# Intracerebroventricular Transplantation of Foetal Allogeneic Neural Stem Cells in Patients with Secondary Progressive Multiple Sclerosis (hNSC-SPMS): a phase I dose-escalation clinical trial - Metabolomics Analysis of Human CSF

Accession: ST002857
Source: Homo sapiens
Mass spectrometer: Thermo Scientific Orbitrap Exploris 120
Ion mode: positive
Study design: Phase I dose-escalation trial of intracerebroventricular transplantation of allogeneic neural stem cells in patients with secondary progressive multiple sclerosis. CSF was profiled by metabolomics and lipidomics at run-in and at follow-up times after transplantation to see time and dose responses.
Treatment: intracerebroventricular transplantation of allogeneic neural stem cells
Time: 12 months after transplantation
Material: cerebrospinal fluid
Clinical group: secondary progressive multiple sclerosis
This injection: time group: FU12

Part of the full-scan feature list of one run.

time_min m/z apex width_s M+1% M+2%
3.57 167.093 4.4e4 6 - -
3.58 738.305 1.2e5 4 - -
3.58 744.261 3.4e5 5 60 28
3.58 649.163 4.4e4 2 - -
3.58 740.158 4.1e4 3 50 -
3.59 737.159 1.6e5 4 64 53
3.59 352.898 1.1e5 12 - -
3.59 906.826 7.6e4 12 - -
3.59 642.211 5.0e4 2 43 -
3.60 227.955 1.9e5 21 - -
3.60 647.166 1.2e5 2 54 -
3.60 726.531 1.1e5 4 54 -
3.60 703.455 7.5e5 4 45 13
3.60 698.500 2.9e5 4 45 -
3.60 634.876 2.9e5 12 12 6
3.60 760.201 5.3e4 5 - -
3.60 880.827 4.0e4 11 - -
3.60 124.087 7.8e5 1 - -
3.60 83.061 7.7e5 1 - -
3.60 113.071 6.2e5 1 - -
3.60 128.118 4.2e5 2 - -
3.60 87.092 3.9e5 1 - -
3.60 718.209 2.9e5 2 57 40
3.60 472.902 2.9e5 12 - -
3.60 126.103 2.5e5 2 - -
3.60 111.092 2.2e5 1 - -
3.60 110.071 2.2e5 2 - -
3.60 97.076 2.1e5 3 - -
3.60 101.071 1.8e5 1 - -
3.60 112.087 1.3e5 2 - -
3.60 95.061 1.2e5 4 - -
3.60 153.113 1.2e5 5 - -
3.60 107.061 1.0e5 1 - -
3.60 101.035 8.8e4 2 - -
3.60 138.103 8.3e4 2 - -
3.60 108.068 6.5e4 2 - -
3.60 719.429 5.8e4 5 63 -
3.60 140.118 4.6e4 4 - -
3.60 119.086 3.9e4 5 - -
3.61 667.177 1.4e5 5 48 33
